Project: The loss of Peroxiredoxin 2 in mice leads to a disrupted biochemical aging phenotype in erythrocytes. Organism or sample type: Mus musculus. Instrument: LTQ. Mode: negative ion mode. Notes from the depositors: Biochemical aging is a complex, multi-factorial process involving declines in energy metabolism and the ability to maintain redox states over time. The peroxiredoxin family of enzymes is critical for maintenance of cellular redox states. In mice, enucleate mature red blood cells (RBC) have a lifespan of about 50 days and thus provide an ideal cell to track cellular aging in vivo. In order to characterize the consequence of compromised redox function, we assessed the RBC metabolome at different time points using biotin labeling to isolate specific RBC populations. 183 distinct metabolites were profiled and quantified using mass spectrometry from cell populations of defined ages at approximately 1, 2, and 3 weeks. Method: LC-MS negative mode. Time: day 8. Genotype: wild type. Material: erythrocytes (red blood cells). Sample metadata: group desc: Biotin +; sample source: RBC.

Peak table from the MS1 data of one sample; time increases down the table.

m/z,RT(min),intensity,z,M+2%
304.5,5.50,1.5e4,-,-
104.2,5.50,1.5e4,-,-
477.5,5.50,1.4e4,-,-
679.4,5.50,6.9e3,-,-
160.2,5.50,6.1e3,-,-
723.5,5.50,5.8e3,-,-
242.4,5.51,1.4e4,-,-
537.0,5.51,1.4e4,-,-
693.2,5.51,1.2e4,-,-
377.0,5.51,6.8e3,-,-
369.0,5.51,6.8e3,-,-
290.2,5.51,5.6e3,-,-
563.4,5.52,1.3e4,-,-
627.3,5.52,1.1e4,-,-
411.5,5.52,9.5e3,-,-
522.8,5.52,9.4e3,-,-
592.5,5.52,9.2e3,-,-
521.8,5.52,9.0e3,-,-
858.2,5.52,8.4e3,-,-
391.6,5.52,8.2e3,-,-
428.7,5.52,8.2e3,-,-
371.3,5.52,8.0e3,-,-
334.5,5.52,7.2e3,-,-
918.7,5.52,6.6e3,-,-
495.4,5.52,6.2e3,-,-
676.9,5.52,6.2e3,-,-
413.5,5.52,3.5e3,-,-
626.5,5.52,2.9e3,-,-
603.4,5.52,2.6e3,-,-
772.1,5.52,1.5e4,-,-
812.7,5.52,1.3e4,-,-
691.0,5.52,1.2e4,-,-
621.6,5.52,1.1e4,-,-
652.5,5.52,1.0e4,1,-
694.6,5.52,1.0e4,-,-
708.7,5.52,9.1e3,-,-
421.0,5.52,8.8e3,-,-
479.4,5.52,8.3e3,-,-
716.8,5.52,8.1e3,-,-
628.7,5.52,7.8e3,-,-
550.6,5.52,6.1e3,-,-
896.3,5.52,4.5e3,-,-
627.5,5.52,4.5e3,-,-
773.1,5.53,1.2e4,-,-
731.6,5.53,9.6e3,-,-
814.9,5.53,8.8e3,-,-
507.5,5.53,7.9e3,-,-
174.3,5.53,7.3e3,-,-
379.6,5.53,6.1e3,-,-
118.2,5.53,4.9e3,-,-
840.0,5.53,3.2e3,-,-
397.5,5.53,1.2e4,-,-
341.4,5.53,1.1e4,-,-
456.6,5.53,6.8e3,-,-
681.4,5.53,6.4e3,-,-
594.5,5.53,5.8e3,-,-
467.3,5.53,5.8e3,-,-
856.2,5.53,5.1e3,-,-
536.4,5.54,1.4e4,-,-
693.8,5.54,1.2e4,-,-
286.3,5.54,9.2e3,-,-
644.5,5.54,8.4e3,-,-
192.2,5.54,8.3e3,-,-
401.4,5.54,8.2e3,-,-
763.6,5.54,7.7e3,-,-
386.3,5.54,7.6e3,-,-
605.7,5.54,7.0e3,-,-
385.3,5.54,6.2e3,-,-
498.6,5.54,4.9e3,-,-
796.5,5.54,4.3e3,-,-
472.3,5.54,4.0e3,-,-
954.6,5.54,3.7e3,-,-
876.6,5.55,1.4e4,-,-
672.8,5.55,1.1e4,-,-
389.2,5.55,7.5e3,-,-
289.2,5.55,7.1e3,-,-
437.3,5.55,6.3e3,-,-
618.6,5.55,5.9e3,-,-
382.4,5.55,5.9e3,-,-
226.2,5.55,5.6e3,-,-
238.1,5.55,5.6e3,-,-
675.9,5.55,5.4e3,-,-
726.4,5.55,4.4e3,-,-
746.6,5.55,3.8e3,-,-
424.7,5.55,1.2e4,-,-
689.7,5.55,1.2e4,-,-
564.8,5.55,1.1e4,-,-
721.5,5.55,1.1e4,1,-
209.1,5.55,9.4e3,-,-
828.2,5.55,9.3e3,-,-
667.7,5.55,9.0e3,-,-
595.9,5.55,6.2e3,-,-
421.5,5.55,5.6e3,-,-
607.6,5.55,4.9e3,-,-
452.7,5.55,4.6e3,-,-
860.2,5.56,1.1e4,-,-
308.4,5.56,9.8e3,-,-
810.5,5.56,8.5e3,-,-
816.1,5.56,7.6e3,-,-
176.1,5.56,7.4e3,-,-
687.5,5.56,6.8e3,-,-
433.4,5.56,6.3e3,-,-
738.4,5.56,5.2e3,-,-
594.1,5.56,5.2e3,-,-
292.6,5.56,5.2e3,-,-
920.3,5.56,4.6e3,-,-
770.5,5.56,4.3e3,-,-
814.3,5.56,3.3e3,-,-
691.5,5.57,1.5e4,-,-
208.2,5.57,1.5e4,-,-
340.4,5.57,1.4e4,-,-
889.2,5.57,1.2e4,-,-
464.3,5.57,1.2e4,-,-
478.4,5.57,1.2e4,-,-
400.2,5.57,1.1e4,-,-
622.6,5.57,8.4e3,-,-
894.3,5.57,8.3e3,-,-
720.7,5.57,7.8e3,-,-
620.0,5.57,7.1e3,-,-
816.5,5.57,6.9e3,-,-
710.1,5.57,6.2e3,-,-
616.4,5.57,5.6e3,-,-
126.2,5.57,5.4e3,-,-
708.2,5.57,5.3e3,-,-
388.4,5.57,5.2e3,-,-
451.3,5.57,4.3e3,-,-
547.5,5.57,4.3e3,-,-
338.7,5.57,1.5e4,-,-
661.7,5.57,1.3e4,-,-
677.7,5.57,1.3e4,-,-
694.7,5.57,1.0e4,-,-
679.6,5.57,8.6e3,-,-
771.6,5.57,7.6e3,-,-
879.1,5.57,6.9e3,-,-
240.2,5.57,5.3e3,-,-
859.0,5.58,1.3e4,-,-
829.4,5.58,1.1e4,-,-
815.4,5.58,8.0e3,-,-
358.5,5.58,6.5e3,-,-
220.2,5.58,4.8e3,-,-
819.5,5.58,7.4e3,-,-
130.2,5.58,5.7e3,-,-
578.3,5.58,3.9e3,-,-
889.8,5.58,3.4e3,-,-
441.6,5.59,1.5e4,-,-
647.5,5.59,1.1e4,-,-
690.6,5.59,8.4e3,-,-
668.4,5.59,6.5e3,-,-
774.7,5.59,5.4e3,-,-
506.6,5.60,1.5e4,-,-
141.1,5.60,1.1e4,-,-
525.3,5.60,9.3e3,-,-
817.2,5.60,7.9e3,-,-
863.3,5.60,5.9e3,-,-
775.4,5.60,3.7e3,-,-
793.7,5.60,1.4e4,-,-
387.2,5.60,1.1e4,-,-
688.5,5.60,1.1e4,-,-
410.3,5.60,1.1e4,-,-
864.3,5.60,8.5e3,-,-
910.8,5.60,4.2e3,-,-
528.3,5.61,1.5e4,-,-
430.8,5.61,1.4e4,-,-
471.3,5.61,1.1e4,-,-
839.7,5.61,1.1e4,-,-
125.2,5.61,1.0e4,-,-
393.3,5.61,9.3e3,-,-
488.5,5.61,9.2e3,-,-
610.3,5.61,8.2e3,-,-
156.2,5.61,7.7e3,-,-
597.5,5.61,6.5e3,-,-
543.5,5.61,6.2e3,-,-
110.2,5.61,2.8e3,-,-
233.3,5.62,1.5e4,-,-
225.2,5.62,1.4e4,-,-
739.6,5.62,1.3e4,-,-
880.2,5.62,1.3e4,-,-
722.2,5.62,1.2e4,-,-
310.4,5.62,1.2e4,-,-
666.2,5.62,1.0e4,-,-
776.5,5.62,9.9e3,-,-
154.1,5.62,7.9e3,-,-
467.5,5.62,6.4e3,-,-
499.9,5.62,5.5e3,-,-
903.8,5.62,5.0e3,-,-
695.2,5.62,5.0e3,-,-
684.4,5.62,3.6e3,-,-
482.4,5.63,1.5e4,-,-
651.4,5.63,1.4e4,-,-
413.2,5.63,1.4e4,-,-
228.6,5.63,1.3e4,-,-
485.5,5.63,1.2e4,-,-
440.4,5.63,1.2e4,-,-
723.5,5.63,1.0e4,-,-
926.6,5.63,8.5e3,-,-
428.2,5.63,8.4e3,-,-
486.6,5.63,6.9e3,-,-
909.9,5.63,6.5e3,-,-
743.4,5.63,5.5e3,-,-
162.2,5.63,1.5e4,-,-
182.1,5.63,1.4e4,-,-
408.4,5.63,1.3e4,-,-
188.2,5.63,1.0e4,-,-
935.8,5.63,8.1e3,-,-
108.0,5.63,7.9e3,-,-
905.7,5.63,7.2e3,-,-
419.3,5.63,6.4e3,-,-
575.2,5.63,6.3e3,-,-
427.6,5.63,5.2e3,-,-
571.5,5.63,4.3e3,-,-
902.8,5.64,1.5e4,-,-
372.1,5.64,1.4e4,-,-
326.5,5.64,1.3e4,-,-
868.2,5.64,1.1e4,-,-
375.5,5.64,1.1e4,-,-
803.3,5.64,1.1e4,-,-
374.3,5.64,9.3e3,-,-
302.0,5.64,7.8e3,-,-
273.1,5.64,6.6e3,-,-
537.2,5.64,6.0e3,-,-
401.5,5.64,5.8e3,-,-
470.3,5.64,1.0e4,-,-
340.5,5.64,9.0e3,-,-
704.6,5.64,5.6e3,-,-
916.4,5.64,5.4e3,-,-
629.1,5.65,1.5e4,-,-
792.5,5.65,1.4e4,-,-
788.9,5.65,1.4e4,-,-
104.6,5.65,1.4e4,-,-
380.5,5.65,1.3e4,-,-
564.5,5.65,1.2e4,-,-
353.3,5.65,1.1e4,-,-
239.2,5.65,1.1e4,-,-
664.8,5.65,9.1e3,-,-
896.2,5.65,8.6e3,-,-
128.2,5.65,8.0e3,-,-
371.2,5.65,8.0e3,-,-
728.8,5.65,7.7e3,-,-
668.1,5.65,5.6e3,-,-
216.2,5.66,1.0e4,-,-
397.5,5.66,9.7e3,-,-
693.1,5.66,9.1e3,-,-
890.2,5.66,7.8e3,-,-
382.3,5.66,7.7e3,-,-
724.4,5.66,7.7e3,-,-
771.7,5.66,6.7e3,-,-
116.2,5.66,6.3e3,-,-
203.1,5.66,6.1e3,-,-
582.2,5.66,6.1e3,-,-
479.1,5.66,5.9e3,-,-
732.7,5.66,5.3e3,-,-
672.9,5.66,4.8e3,-,-
140.2,5.66,4.6e3,-,-
266.6,5.66,3.6e3,-,-
407.5,5.66,1.4e4,-,-
679.9,5.66,9.3e3,-,-
288.4,5.66,8.8e3,-,-
272.4,5.66,6.4e3,-,-
775.9,5.66,4.9e3,-,-
886.1,5.67,1.6e4,-,-
621.7,5.67,1.2e4,-,-
222.2,5.67,1.1e4,-,-
410.4,5.67,8.7e3,-,-
261.3,5.67,7.1e3,-,-
356.3,5.67,5.8e3,-,-
555.6,5.67,4.8e3,-,-
535.7,5.67,4.1e3,-,-
894.0,5.68,9.0e3,-,-
268.5,5.68,7.9e3,-,-
270.4,5.68,7.6e3,-,-
422.8,5.68,6.7e3,-,-
174.2,5.68,6.5e3,-,-
701.7,5.68,5.0e3,-,-
591.4,5.68,4.1e3,-,-
412.7,5.68,3.9e3,-,-
908.1,5.68,1.2e4,-,-
381.6,5.68,1.2e4,-,-
441.4,5.68,1.2e4,-,-
679.2,5.68,9.0e3,-,-
843.4,5.68,8.6e3,-,-
529.4,5.68,7.5e3,-,-
375.4,5.68,7.2e3,-,-
390.7,5.68,6.7e3,-,-
305.3,5.68,6.3e3,-,-
881.6,5.68,5.0e3,-,-
456.9,5.68,4.9e3,-,-
547.3,5.68,4.7e3,-,-
828.2,5.69,1.4e4,-,-
407.0,5.69,1.1e4,-,-
244.1,5.69,1.1e4,-,-
506.2,5.69,1.0e4,-,-
393.1,5.69,9.6e3,-,-
299.5,5.69,9.5e3,-,-
513.8,5.69,9.4e3,-,-
580.1,5.69,8.6e3,-,-
460.5,5.69,7.6e3,-,-
400.9,5.69,6.9e3,-,-
690.3,5.69,6.4e3,-,-
126.2,5.69,5.6e3,-,-
525.4,5.69,5.4e3,-,-
705.3,5.69,5.2e3,-,-
721.7,5.69,5.1e3,-,-
494.8,5.69,4.9e3,-,-
509.4,5.69,3.9e3,-,-
669.6,5.69,3.5e3,-,-
152.2,5.70,1.5e4,-,-
423.4,5.70,1.5e4,-,-
527.4,5.70,1.3e4,-,-
855.4,5.70,8.2e3,-,-
400.1,5.70,8.2e3,-,-
652.7,5.70,6.7e3,-,-
465.0,5.70,5.9e3,-,-
625.2,5.70,5.7e3,-,-
384.5,5.70,5.6e3,-,-
594.3,5.70,5.5e3,-,-
377.2,5.70,4.6e3,-,-
711.0,5.70,4.4e3,-,-
919.3,5.70,3.8e3,-,-
640.5,5.70,3.4e3,-,-
841.9,5.70,1.5e4,-,-
469.2,5.70,1.3e4,-,-
818.5,5.70,8.4e3,-,-
428.9,5.70,6.6e3,-,-
665.8,5.70,6.0e3,-,-
608.8,5.70,5.9e3,-,-
465.7,5.70,4.1e3,-,-
432.6,5.70,3.3e3,-,-
388.2,5.70,3.1e3,-,-
402.3,5.71,1.1e4,-,-
636.7,5.71,1.0e4,-,-
395.4,5.71,9.1e3,-,-
369.4,5.71,8.7e3,-,-
481.4,5.71,8.0e3,-,-
680.5,5.71,6.9e3,-,-
673.7,5.71,5.7e3,-,-
263.3,5.71,3.8e3,-,-
326.7,5.72,1.3e4,-,-
180.1,5.72,9.6e3,-,-
750.4,5.72,5.0e3,-,-
626.3,5.72,4.4e3,-,-
800.4,5.72,4.0e3,-,-
644.7,5.72,1.5e4,-,-
505.8,5.72,8.9e3,-,-
863.3,5.72,8.0e3,-,-
707.6,5.72,6.7e3,-,-
400.5,5.72,5.5e3,-,-
376.5,5.72,5.4e3,-,-
688.5,5.72,5.2e3,-,-
483.3,5.72,4.1e3,-,-
392.5,5.73,1.5e4,-,-
506.9,5.73,1.0e4,-,-
401.6,5.73,9.3e3,-,-
676.7,5.73,8.7e3,-,-
353.7,5.73,8.5e3,-,-
817.1,5.73,8.5e3,-,-
374.6,5.73,7.2e3,-,-
427.3,5.73,6.8e3,-,-
793.2,5.73,5.4e3,-,-
307.3,5.73,4.9e3,-,-
234.0,5.73,4.3e3,-,-
131.1,5.74,1.2e4,-,-
678.8,5.74,1.2e4,-,-
856.9,5.74,1.2e4,-,-
413.1,5.74,9.3e3,-,-
357.1,5.74,7.1e3,-,-
389.5,5.74,6.1e3,-,-
778.6,5.74,6.1e3,-,-
617.7,5.74,6.0e3,-,-
687.4,5.74,5.9e3,-,-
682.8,5.74,4.0e3,-,-
854.1,5.74,1.1e4,-,-
762.7,5.74,1.1e4,-,-
153.2,5.74,1.0e4,-,-
303.3,5.74,1.0e4,-,-
856.4,5.74,9.6e3,-,-
776.1,5.74,9.4e3,-,-
803.5,5.74,6.5e3,-,-
240.2,5.74,4.3e3,-,-
390.3,5.74,4.0e3,-,-
747.5,5.74,4.0e3,-,-
751.5,5.74,3.9e3,-,-
606.6,5.75,1.1e4,-,-
667.4,5.75,9.7e3,-,-
296.3,5.75,9.0e3,-,-
843.3,5.75,8.6e3,-,-
437.4,5.75,6.8e3,-,-
436.4,5.75,6.5e3,-,-
796.3,5.75,6.0e3,-,-
841.1,5.75,5.9e3,-,-
265.3,5.75,5.0e3,-,-
457.3,5.75,4.2e3,-,-
745.7,5.75,4.1e3,-,-
306.4,5.75,4.1e3,-,-
582.1,5.75,4.0e3,-,-
708.0,5.75,3.6e3,-,-
535.7,5.75,3.2e3,-,-
495.3,5.75,3.1e3,-,-
588.6,5.75,2.8e3,-,-
359.4,5.76,1.4e4,-,-
889.2,5.76,1.1e4,-,-
